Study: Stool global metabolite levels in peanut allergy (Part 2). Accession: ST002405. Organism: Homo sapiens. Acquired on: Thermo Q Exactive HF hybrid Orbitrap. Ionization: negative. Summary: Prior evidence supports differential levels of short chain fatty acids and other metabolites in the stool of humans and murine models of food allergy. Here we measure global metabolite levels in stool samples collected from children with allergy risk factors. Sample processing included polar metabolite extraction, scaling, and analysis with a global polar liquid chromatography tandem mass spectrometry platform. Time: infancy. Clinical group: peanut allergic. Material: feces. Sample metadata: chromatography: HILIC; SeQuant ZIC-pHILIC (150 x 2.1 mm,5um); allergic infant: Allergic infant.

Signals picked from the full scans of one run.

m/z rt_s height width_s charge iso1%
129.055 212 6.4e6 8 1 6
182.045 212 5.1e6 10 1 10
317.150 212 4.1e6 8 - -
113.006 212 3.4e6 6 - -
112.963 212 2.0e6 6 - -
226.978 212 1.5e6 6 - -
303.153 212 1.3e6 10 2 46
241.099 212 1.2e6 8 2 32
879.529 212 1.1e6 8 1 53
272.136 212 1.1e6 10 2 29
405.203 212 1.1e6 8 - -
234.264 212 1.0e6 6 - -
235.975 212 1.0e6 8 - -
302.145 212 1.0e6 8 - -
229.156 212 9.8e5 8 - -
345.228 212 9.1e5 8 - -
228.109 212 8.6e5 8 2 35
407.428 212 7.9e5 8 - -
319.130 212 7.7e5 8 - -
264.124 212 7.5e5 8 - -
453.287 212 7.3e5 6 - -
343.212 212 7.3e5 10 - -
221.083 212 7.3e5 12 - -
255.080 212 7.1e5 8 - -
255.070 212 6.5e5 8 - -
813.552 212 6.4e5 6 - -
335.161 212 6.2e5 8 - -
607.313 212 6.0e5 8 - -
164.112 212 5.7e5 6 - -
251.112 212 5.5e5 16 - -
257.131 212 5.4e5 22 - -
163.039 212 4.8e5 8 - -
424.279 212 4.7e5 6 - -
270.120 212 4.3e5 14 - -
199.088 212 4.1e5 8 - -
471.428 212 4.1e5 10 - -
371.117 212 3.8e5 6 - -
112.985 214 2.7e8 14 1 1
407.280 214 1.2e8 10 1 22
206.082 214 1.8e7 10 1 7
243.115 214 1.3e7 32 2 25
242.107 214 6.8e6 12 2 20
174.985 214 6.0e6 10 1 3
232.059 214 2.8e6 10 - -
208.064 214 2.7e6 10 1 9
204.070 214 2.7e6 10 1 6
421.259 214 1.2e6 16 - -
115.075 214 1.2e6 8 - -
815.567 214 1.2e6 8 - -
423.275 214 9.6e5 20 - -
367.103 214 7.2e5 40 1 33
227.128 214 6.9e5 8 - -
283.155 214 6.0e5 12 - -
257.130 214 5.3e5 10 - -
232.596 214 5.1e5 12 - -
389.193 214 4.1e5 15 - -
273.171 214 3.5e5 8 - -
68.995 216 6.8e6 8 - -
113.006 216 3.6e6 12 - -
112.962 216 3.3e6 8 - -
222.091 216 9.6e5 20 2 27
305.151 216 7.4e5 16 1 19
467.338 216 4.8e5 25 - -
485.221 216 4.7e5 10 - -
172.097 218 2.1e7 30 1 5
150.055 218 7.9e5 13 - -
116.050 220 1.9e6 13 1 8
146.024 220 1.0e6 15 1 6
250.108 220 7.4e5 30 - -
131.070 226 3.1e7 34 1 5
137.060 226 4.3e5 14 - -
165.055 228 9.3e6 26 1 5
131.098 228 3.6e5 19 - -
121.029 229 2.1e6 12 1 4
321.146 231 5.7e5 83 - -
171.113 231 5.6e5 20 1 13
150.001 232 3.7e6 12 1 4
131.044 233 3.7e5 26 - -
91.021 236 2.6e6 36 - -
100.985 236 3.6e5 45 - -
165.978 238 6.5e6 13 1 4
101.078 241 8.9e5 9 - -
115.039 242 5.3e5 29 - -
101.078 245 1.2e6 9 - -
101.041 245 1.2e6 12 - -
194.049 247 2.6e6 34 - -
109.029 250 5.0e5 12 - -
101.078 252 1.6e6 8 1 6
91.054 255 1.1e7 38 1 5
101.042 255 1.3e6 9 - -
101.078 256 2.0e6 16 - -
101.060 257 1.5e8 43 - -
135.044 257 1.6e7 38 1 5
166.098 257 1.2e6 25 1 8
261.062 259 7.1e5 50 2 25
116.071 260 7.3e5 25 - -
102.063 262 8.9e6 40 - -
101.041 262 1.9e6 24 - -
127.051 262 1.6e6 17 1 4
161.081 262 7.8e5 38 - -
